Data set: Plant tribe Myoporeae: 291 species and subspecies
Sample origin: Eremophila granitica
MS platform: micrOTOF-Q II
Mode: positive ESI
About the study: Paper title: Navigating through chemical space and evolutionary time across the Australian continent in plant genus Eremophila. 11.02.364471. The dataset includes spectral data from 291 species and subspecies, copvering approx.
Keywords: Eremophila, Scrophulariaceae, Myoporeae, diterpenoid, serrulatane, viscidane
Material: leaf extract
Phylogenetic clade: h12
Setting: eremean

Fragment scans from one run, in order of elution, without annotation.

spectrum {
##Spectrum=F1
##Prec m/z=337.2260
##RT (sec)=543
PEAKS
107.085  100.00
95.086  98.73
121.102  90.82
123.117  86.33
81.069  85.16
93.070  83.94
109.100  80.66
133.102  72.80
147.117  66.94
119.083  58.54
105.070  49.78
79.054  49.10
159.115  43.95
135.116  43.16
91.053  41.97
69.070  35.62
161.133  33.57
83.086  32.10
67.054  31.25
131.085  28.76
137.093  26.86
145.102  26.78
}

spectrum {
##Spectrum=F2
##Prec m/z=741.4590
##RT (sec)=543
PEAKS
371.242  100.00
337.237  31.40
372.245  24.50
353.233  8.18
339.250  5.72
319.225  5.38
335.230  4.68
338.241  4.51
}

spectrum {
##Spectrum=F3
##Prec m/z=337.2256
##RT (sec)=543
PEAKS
123.117  100.00
107.085  90.14
95.085  87.35
81.070  74.61
93.070  73.44
133.101  69.29
109.102  67.29
105.069  67.24
121.102  66.89
147.116  61.72
83.085  55.03
119.086  53.91
145.099  49.80
159.117  45.02
173.131  43.46
149.134  42.48
301.218  42.07
135.116  41.16
161.132  40.09
67.053  38.28
131.085  34.91
185.132  34.18
}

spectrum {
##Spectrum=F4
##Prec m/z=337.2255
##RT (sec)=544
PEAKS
81.070  100.00
107.085  99.02
95.086  98.10
109.102  97.46
133.101  85.55
121.101  84.81
147.117  84.72
123.117  82.86
93.070  79.15
83.085  71.78
105.069  61.23
119.084  57.37
135.114  50.15
149.131  49.34
159.117  49.27
301.214  45.48
185.131  44.82
173.134  44.02
161.130  42.60
79.054  42.11
97.100  41.55
163.147  40.48
}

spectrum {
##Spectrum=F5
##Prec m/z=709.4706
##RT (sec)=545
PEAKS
337.235  100.00
338.239  21.75
319.228  17.97
355.247  10.88
371.242  4.54
339.246  4.11
}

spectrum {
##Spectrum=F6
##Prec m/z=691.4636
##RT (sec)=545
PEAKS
337.235  100.00
338.240  22.39
319.228  13.83
355.247  12.01
339.255  8.30
301.205  5.32
320.234  4.23
353.238  4.07
}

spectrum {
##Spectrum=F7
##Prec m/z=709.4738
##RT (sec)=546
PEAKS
337.235  100.00
338.241  22.71
319.225  21.77
355.247  15.88
356.251  4.89
}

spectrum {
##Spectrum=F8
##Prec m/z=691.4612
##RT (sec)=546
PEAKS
337.234  100.00
338.239  30.35
319.223  23.47
339.250  8.09
301.203  7.09
320.228  6.23
355.248  5.08
353.217  4.65
451.894  4.01
}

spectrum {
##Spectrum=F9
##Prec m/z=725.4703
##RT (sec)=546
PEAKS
337.238  100.00
371.239  45.26
338.242  29.52
319.225  24.26
355.251  17.38
339.247  10.13
338.302  9.27
335.220  9.08
372.242  8.02
353.233  7.45
284.215  6.59
541.330  6.21
199.171  5.64
320.224  5.44
301.224  5.35
606.676  5.16
317.237  4.78
}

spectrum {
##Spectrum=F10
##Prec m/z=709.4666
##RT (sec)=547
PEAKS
337.237  100.00
338.240  21.39
319.229  19.97
355.247  10.05
}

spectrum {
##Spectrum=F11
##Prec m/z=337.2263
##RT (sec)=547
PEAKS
95.086  100.00
81.069  85.11
133.102  78.81
109.099  77.29
107.086  72.61
123.116  71.29
83.084  58.45
121.101  55.47
105.069  52.78
173.132  48.29
119.084  43.26
93.070  42.50
147.117  38.33
159.117  37.79
301.216  37.57
69.070  36.94
135.116  36.50
145.100  35.86
185.131  34.69
149.132  32.98
163.147  29.54
161.130  28.81
}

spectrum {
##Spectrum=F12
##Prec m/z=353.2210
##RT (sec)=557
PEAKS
107.085  100.00
95.086  88.62
133.101  83.64
121.099  68.80
119.085  68.41
147.116  65.48
159.117  64.50
145.100  59.86
173.131  57.81
81.070  57.71
109.102  56.01
93.070  55.52
131.086  44.65
105.070  44.36
157.102  43.43
161.133  40.77
135.115  39.26
123.118  38.13
259.166  37.84
299.202  35.47
197.131  30.66
123.080  29.98
}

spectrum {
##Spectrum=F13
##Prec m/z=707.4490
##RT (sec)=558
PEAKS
355.248  100.00
353.233  58.06
337.239  26.32
319.227  24.26
354.228  19.81
356.248  19.74
301.214  15.38
335.215  9.11
356.313  4.74
339.261  4.28
339.087  4.21
}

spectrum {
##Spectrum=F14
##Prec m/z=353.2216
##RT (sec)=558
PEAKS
107.087  100.00
121.100  95.65
133.102  81.49
109.101  80.62
145.101  79.54
119.085  76.03
147.115  73.88
93.070  66.89
95.084  66.11
159.114  66.02
173.131  64.26
161.132  61.33
135.117  57.86
81.070  56.45
91.053  49.78
105.070  46.19
259.166  44.12
299.199  44.12
317.211  43.58
149.130  40.75
123.115  39.55
131.085  38.99
}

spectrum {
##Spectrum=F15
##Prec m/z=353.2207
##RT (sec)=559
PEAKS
133.102  100.00
107.086  88.48
119.085  79.54
121.101  77.00
147.117  62.26
95.086  61.04
109.103  60.16
159.117  57.23
93.070  57.13
81.070  53.81
161.130  49.71
145.100  46.78
299.203  41.36
105.069  39.16
173.132  37.96
211.146  36.55
171.117  34.94
131.084  34.55
317.214  33.74
79.055  32.13
137.095  32.03
157.102  29.00
}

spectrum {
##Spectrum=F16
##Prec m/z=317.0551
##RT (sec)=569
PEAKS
302.042  100.00
95.081  16.25
303.045  14.56
145.099  12.32
93.072  9.34
131.082  7.65
159.114  7.47
119.088  5.88
121.103  5.88
165.136  5.79
275.706  5.69
171.129  5.42
133.099  5.32
69.030  5.14
109.066  5.14
123.110  5.14
81.072  5.04
177.088  4.86
109.111  4.57
161.093  4.57
301.220  4.57
}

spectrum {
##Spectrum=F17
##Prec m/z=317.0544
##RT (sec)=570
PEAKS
302.041  100.00
303.042  28.52
107.087  10.34
123.117  8.88
274.043  7.77
177.128  7.01
155.098  5.41
145.104  5.20
189.156  5.07
304.050  4.93
119.088  4.58
105.069  4.44
126.960  4.30
298.061  4.30
}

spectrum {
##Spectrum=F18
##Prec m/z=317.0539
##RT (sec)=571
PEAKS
302.040  100.00
303.045  12.12
107.085  6.06
274.047  5.72
147.117  5.55
133.107  5.09
95.083  4.97
}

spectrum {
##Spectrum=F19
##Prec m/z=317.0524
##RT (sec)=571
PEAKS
302.042  100.00
303.049  15.00
107.085  6.68
157.117  5.56
187.150  5.39
69.070  4.94
91.054  4.78
133.100  4.50
301.031  4.32
131.082  4.27
109.100  4.04
}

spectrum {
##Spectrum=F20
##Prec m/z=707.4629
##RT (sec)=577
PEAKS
355.247  100.00
356.247  17.90
353.233  16.35
337.236  10.47
354.230  7.86
319.229  6.80
335.214  5.62
}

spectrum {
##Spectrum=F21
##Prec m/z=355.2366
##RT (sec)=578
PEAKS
107.085  100.00
95.085  79.54
121.099  76.46
93.069  61.91
109.101  58.84
81.070  53.17
133.102  52.05
147.117  49.63
119.085  43.53
159.116  41.28
145.101  35.30
105.069  34.52
123.116  30.18
199.147  29.32
173.132  29.25
123.079  27.73
301.215  27.22
135.117  26.76
149.133  25.71
161.132  25.24
185.131  25.17
91.054  25.12
}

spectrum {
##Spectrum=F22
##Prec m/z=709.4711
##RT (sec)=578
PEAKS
355.248  100.00
356.251  26.71
319.224  10.13
337.231  6.76
353.233  6.05
301.212  5.52
357.247  4.12
}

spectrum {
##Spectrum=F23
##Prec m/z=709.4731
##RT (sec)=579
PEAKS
355.246  100.00
356.251  23.52
319.226  10.40
337.237  5.03
301.215  4.21
}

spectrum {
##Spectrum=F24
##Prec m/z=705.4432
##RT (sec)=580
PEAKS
355.248  100.00
353.230  72.27
335.224  17.47
354.234  14.76
319.226  13.73
356.250  10.51
337.236  7.26
336.226  5.57
317.216  4.82
301.215  4.17
}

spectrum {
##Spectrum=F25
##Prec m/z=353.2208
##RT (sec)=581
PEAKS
109.102  100.00
107.085  93.55
95.086  90.77
123.117  87.60
121.101  71.44
93.070  69.58
81.069  65.53
133.102  57.18
147.115  51.86
119.085  50.63
105.070  49.46
135.117  48.61
159.116  48.56
149.132  46.31
83.084  40.31
145.102  38.38
131.085  37.65
69.071  35.40
299.199  33.89
175.149  33.54
161.133  33.18
173.135  32.76
}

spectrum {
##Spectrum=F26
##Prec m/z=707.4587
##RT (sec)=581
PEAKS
355.247  100.00
353.233  24.34
356.250  15.37
335.222  9.81
319.227  9.31
354.234  8.12
337.236  5.44
301.218  4.19
}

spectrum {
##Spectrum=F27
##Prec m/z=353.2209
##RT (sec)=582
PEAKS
107.086  100.00
95.085  98.54
109.101  95.85
123.117  88.28
81.069  82.23
121.102  70.26
119.085  68.85
93.071  64.79
147.116  64.01
159.116  55.32
145.100  53.12
135.118  51.76
149.130  47.66
133.101  46.34
105.069  46.29
173.132  41.06
161.133  35.18
317.208  34.77
299.204  33.06
253.193  32.13
69.070  31.23
165.091  29.61
}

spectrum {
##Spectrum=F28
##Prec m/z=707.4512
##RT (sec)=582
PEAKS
355.248  100.00
353.230  27.20
335.218  15.06
356.248  12.37
354.232  10.68
319.224  9.29
337.230  6.29
301.216  4.60
}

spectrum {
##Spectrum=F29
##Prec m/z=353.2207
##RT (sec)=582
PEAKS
107.086  100.00
123.117  94.48
109.101  90.23
95.086  84.57
81.070  67.33
93.069  67.33
121.100  62.94
159.117  54.79
119.086  48.61
173.132  47.14
147.116  47.09
133.101  44.75
135.115  44.53
149.132  39.31
145.104  38.16
163.147  36.21
175.149  34.33
105.071  33.81
317.212  31.91
161.133  30.66
299.200  28.37
185.131  28.10
}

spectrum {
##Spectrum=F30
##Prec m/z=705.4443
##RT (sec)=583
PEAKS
353.233  100.00
355.248  55.13
335.221  24.88
354.237  23.72
336.225  8.14
356.254  8.01
317.206  5.07
319.229  4.25
}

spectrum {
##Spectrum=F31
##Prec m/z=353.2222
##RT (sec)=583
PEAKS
95.086  100.00
123.116  99.71
107.085  97.80
109.102  97.41
93.070  83.79
121.100  70.75
135.118  69.19
119.087  53.81
133.101  52.78
147.117  51.51
81.071  51.12
159.116  48.56
161.132  47.73
149.131  44.90
145.101  41.72
173.135  40.65
163.148  39.58
317.210  38.01
69.071  37.30
105.071  35.03
83.085  32.89
299.207  32.69
}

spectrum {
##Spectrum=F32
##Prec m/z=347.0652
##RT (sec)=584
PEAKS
332.049  100.00
333.050  25.32
179.080  4.64
331.035  4.30
}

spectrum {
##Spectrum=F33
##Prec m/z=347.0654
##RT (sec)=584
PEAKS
332.053  100.00
333.052  22.12
}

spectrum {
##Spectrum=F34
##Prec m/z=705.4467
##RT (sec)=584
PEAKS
353.231  100.00
335.221  23.49
355.249  21.19
354.238  18.76
336.227  5.87
}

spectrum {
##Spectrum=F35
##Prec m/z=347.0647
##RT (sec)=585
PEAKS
332.050  100.00
333.056  16.55
}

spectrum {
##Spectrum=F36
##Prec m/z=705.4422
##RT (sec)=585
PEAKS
353.231  100.00
335.223  26.56
355.250  18.41
354.231  14.84
336.216  8.35
}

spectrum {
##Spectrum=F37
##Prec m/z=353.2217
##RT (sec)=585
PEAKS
123.117  100.00
109.102  93.75
107.085  93.21
119.086  73.24
121.102  72.95
95.085  71.09
81.069  63.72
93.070  56.64
149.131  54.15
69.071  52.00
145.103  51.12
161.133  51.12
173.132  50.10
317.207  49.34
83.085  46.88
147.117  44.14
133.101  43.68
187.147  43.68
135.117  43.29
105.070  41.58
163.148  40.92
299.197  38.28
}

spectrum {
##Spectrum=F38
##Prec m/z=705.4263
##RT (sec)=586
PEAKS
353.233  100.00
335.221  22.89
354.235  17.10
355.245  11.26
336.233  6.06
317.209  4.73
}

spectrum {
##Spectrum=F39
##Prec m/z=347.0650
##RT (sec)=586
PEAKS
332.052  100.00
333.056  18.71
317.027  4.03
}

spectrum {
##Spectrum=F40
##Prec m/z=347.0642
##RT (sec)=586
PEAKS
332.052  100.00
333.057  15.38
}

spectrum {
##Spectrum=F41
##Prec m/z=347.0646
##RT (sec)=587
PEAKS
332.052  100.00
333.054  13.87
}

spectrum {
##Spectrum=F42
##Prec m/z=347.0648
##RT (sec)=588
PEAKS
332.053  100.00
333.056  19.08
317.027  5.94
}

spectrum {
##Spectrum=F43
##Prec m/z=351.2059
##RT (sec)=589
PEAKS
121.065  100.00
127.112  45.07
93.070  42.63
107.084  40.84
121.102  30.93
95.085  30.40
177.127  30.20
135.080  29.54
159.115  28.54
151.107  28.37
109.102  27.59
161.131  25.73
123.116  24.54
163.074  24.24
123.082  24.00
147.116  22.99
287.199  22.92
263.198  20.48
119.084  20.18
155.109  19.29
135.117  18.86
81.070  18.75
}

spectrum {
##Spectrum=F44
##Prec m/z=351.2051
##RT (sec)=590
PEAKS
121.065  100.00
127.111  43.31
93.070  41.48
107.084  30.71
135.081  28.56
263.199  26.56
163.074  26.34
155.107  25.85
147.116  24.33
177.130  23.84
95.085  23.05
81.070  20.51
161.132  20.15
109.102  19.98
137.096  19.37
159.116  19.30
179.143  19.10
123.079  18.03
133.101  17.70
71.049  17.02
121.099  16.63
105.069  16.31
}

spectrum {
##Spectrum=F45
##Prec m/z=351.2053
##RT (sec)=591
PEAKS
121.065  100.00
127.112  52.98
93.070  40.72
163.075  32.20
135.079  29.64
177.127  29.59
155.108  27.71
107.087  25.88
179.142  25.88
159.117  24.28
147.116  23.17
263.198  22.51
95.085  21.92
123.080  20.81
81.070  20.59
161.133  20.40
121.099  19.59
151.108  19.40
109.101  19.07
71.048  18.53
137.097  17.69
165.128  17.64
}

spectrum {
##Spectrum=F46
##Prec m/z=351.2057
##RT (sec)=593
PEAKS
121.065  100.00
127.111  38.77
93.070  29.86
135.080  27.34
107.084  24.69
163.076  23.62
155.106  23.41
177.129  22.44
263.201  20.07
71.048  19.53
95.084  18.13
159.118  17.91
123.081  17.29
287.195  17.21
109.100  14.99
179.142  14.97
151.113  14.14
123.116  13.89
81.069  13.54
137.096  13.27
161.132  13.15
203.144  12.63
}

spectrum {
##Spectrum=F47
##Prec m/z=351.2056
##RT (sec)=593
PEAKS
121.064  100.00
155.107  37.65
127.112  37.50
93.069  34.79
107.086  29.64
177.128  29.10
263.200  24.77
123.080  24.61
159.116  24.29
135.079  22.95
163.077  20.63
95.086  19.35
105.070  18.58
287.200  18.18
165.124  16.86
179.144  15.75
137.097  15.71
269.190  15.65
145.100  15.55
119.086  14.95
97.065  14.72
161.132  14.15
}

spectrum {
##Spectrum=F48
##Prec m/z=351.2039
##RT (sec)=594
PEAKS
121.065  100.00
127.111  54.10
93.069  40.94
123.079  38.57
177.128  35.60
107.086  35.25
135.080  33.45
133.100  33.28
155.106  33.01
263.198  29.81
95.086  27.83
151.110  27.49
121.101  25.95
81.069  24.13
119.086  23.14
289.222  22.97
179.142  22.71
159.117  22.53
163.077  21.77
145.101  21.00
161.136  19.95
147.120  19.89
}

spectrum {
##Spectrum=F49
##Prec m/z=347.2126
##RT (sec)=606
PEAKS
332.050  100.00
331.043  55.91
332.095  48.08
287.056  39.82
133.098  30.72
258.045  29.66
93.070  29.45
286.046  26.48
107.084  24.57
121.097  24.15
83.083  23.93
147.139  23.72
81.071  21.19
159.120  19.07
314.046  17.16
149.095  16.74
109.099  16.52
185.134  15.88
95.084  14.83
317.025  14.62
121.035  14.41
259.065  14.19
}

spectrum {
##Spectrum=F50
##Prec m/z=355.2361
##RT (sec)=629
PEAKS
121.101  100.00
95.085  98.14
107.084  97.17
147.116  67.92
135.117  66.06
161.130  61.72
109.102  60.84
175.147  58.69
123.115  53.91
149.132  52.83
301.214  49.02
81.069  45.80
133.101  45.61
93.070  43.19
255.209  42.50
105.070  42.31
199.147  40.36
137.094  36.55
119.086  36.16
173.129  33.52
111.080  32.54
149.095  31.76
}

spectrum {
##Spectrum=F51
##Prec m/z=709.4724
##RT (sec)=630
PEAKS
319.228  100.00
355.246  70.17
337.237  61.96
301.217  37.08
320.231  27.64
356.247  18.04
691.472  10.40
361.086  8.33
273.225  7.77
338.238  6.95
259.164  6.83
353.235  6.27
183.100  5.76
143.089  4.76
302.218  4.64
319.335  4.51
191.151  4.07
}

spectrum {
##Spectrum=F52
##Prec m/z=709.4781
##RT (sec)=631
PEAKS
319.223  100.00
337.237  68.46
355.246  67.92
301.220  39.97
320.230  24.48
338.244  9.83
319.363  9.08
356.252  8.66
273.231  8.33
302.211  7.82
317.230  6.58
673.472  6.49
339.251  6.08
673.549  5.41
335.229  5.16
183.129  4.91
692.488  4.66
361.083  4.41
123.114  4.33
303.228  4.16
}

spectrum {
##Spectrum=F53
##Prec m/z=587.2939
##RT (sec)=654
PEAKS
339.253  100.00
321.243  25.93
340.257  19.80
303.228  17.55
285.224  9.11
322.246  7.44
304.237  6.50
275.232  6.07
123.116  5.49
95.085  5.27
81.073  4.99
107.080  4.91
237.177  4.84
231.040  4.48
225.150  4.41
341.260  4.26
}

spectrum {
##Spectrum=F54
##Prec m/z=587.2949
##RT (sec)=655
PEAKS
339.253  100.00
303.227  31.25
321.242  29.27
340.256  28.64
322.241  14.58
341.251  6.80
225.144  6.67
304.240  5.55
285.245  5.10
207.139  4.12
340.365  4.05
}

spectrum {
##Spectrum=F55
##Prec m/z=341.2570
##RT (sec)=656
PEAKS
135.116  100.00
109.101  80.27
305.249  79.83
95.086  72.95
121.101  60.45
107.085  56.45
81.070  51.56
119.085  49.12
93.070  47.02
287.235  45.56
127.112  42.07
133.104  37.26
123.116  34.20
239.161  32.71
131.084  31.59
69.068  30.81
147.118  30.54
161.131  28.17
175.144  28.17
219.175  27.83
149.133  27.15
145.100  26.71
}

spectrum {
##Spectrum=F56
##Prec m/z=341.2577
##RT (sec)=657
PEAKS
135.116  100.00
107.085  70.41
109.102  55.08
133.101  53.12
95.086  51.66
305.247  45.24
287.234  44.07
123.116  40.97
81.069  40.80
147.116  40.23
121.100  40.11
93.070  38.84
149.133  30.03
145.100  28.44
159.116  28.44
127.110  28.08
119.084  27.29
219.174  25.29
161.129  24.99
97.102  24.32
105.069  24.26
79.053  21.70
}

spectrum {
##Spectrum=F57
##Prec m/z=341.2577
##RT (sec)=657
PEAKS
135.117  100.00
109.101  60.25
107.084  59.33
305.248  55.42
121.100  55.27
133.101  55.03
81.069  53.56
95.086  51.71
147.116  40.72
93.071  37.28
123.116  34.38
105.069  32.96
119.083  30.81
127.112  29.76
161.131  29.76
287.237  27.69
149.132  26.15
323.259  26.07
219.178  24.23
159.118  22.20
145.100  19.74
201.163  19.37
}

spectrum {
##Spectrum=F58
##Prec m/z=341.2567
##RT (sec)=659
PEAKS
135.116  100.00
93.069  56.93
95.086  56.10
107.085  49.76
109.101  45.24
133.102  40.65
81.069  39.23
121.101  35.82
145.099  35.23
147.115  33.98
305.246  32.81
123.116  28.64
119.085  26.64
239.167  25.88
189.161  24.62
287.240  24.46
79.053  23.88
127.112  23.62
105.069  21.20
159.114  21.12
161.131  20.62
201.165  20.12
}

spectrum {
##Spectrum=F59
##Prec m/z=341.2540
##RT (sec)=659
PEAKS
135.116  100.00
95.086  49.61
109.102  49.27
107.085  47.41
121.102  43.16
305.251  42.55
133.101  38.65
93.071  36.62
159.117  31.62
119.088  30.66
81.071  30.25
123.116  29.74
239.161  28.03
287.233  27.61
145.095  27.20
323.258  24.63
201.160  23.02
127.112  21.67
175.148  21.41
131.082  19.71
149.131  19.29
105.069  18.69
}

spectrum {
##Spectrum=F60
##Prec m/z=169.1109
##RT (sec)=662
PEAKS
109.100  100.00
67.054  15.11
81.071  13.73
79.051  4.75
107.085  4.75
110.132  4.75
}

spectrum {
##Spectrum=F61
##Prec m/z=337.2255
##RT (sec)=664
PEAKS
95.086  100.00
109.101  82.08
147.117  69.38
81.070  62.06
83.085  61.87
123.117  60.55
107.086  59.72
121.101  59.72
119.085  49.78
105.069  45.12
93.071  42.11
159.117  37.11
161.134  36.87
97.100  36.79
69.069  34.86
173.134  33.69
301.216  33.20
135.116  32.62
149.131  32.45
145.101  32.03
199.147  28.69
133.100  25.93
}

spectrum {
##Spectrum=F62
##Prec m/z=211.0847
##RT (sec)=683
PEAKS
178.062  100.00
137.058  24.65
165.091  17.64
163.044  14.49
123.041  13.10
179.066  9.22
109.065  8.69
107.049  7.62
79.053  6.21
111.098  6.08
153.051  5.81
177.058  5.41
138.062  5.08
124.047  4.01
}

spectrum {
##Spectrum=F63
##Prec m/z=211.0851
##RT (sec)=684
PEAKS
178.062  100.00
137.059  22.35
165.091  20.84
179.066  15.41
163.039  14.16
123.043  10.55
107.052  7.11
177.056  6.62
193.085  6.19
153.051  4.98
150.064  4.91
95.049  4.55
125.057  4.39
139.039  4.19
68.997  4.16
}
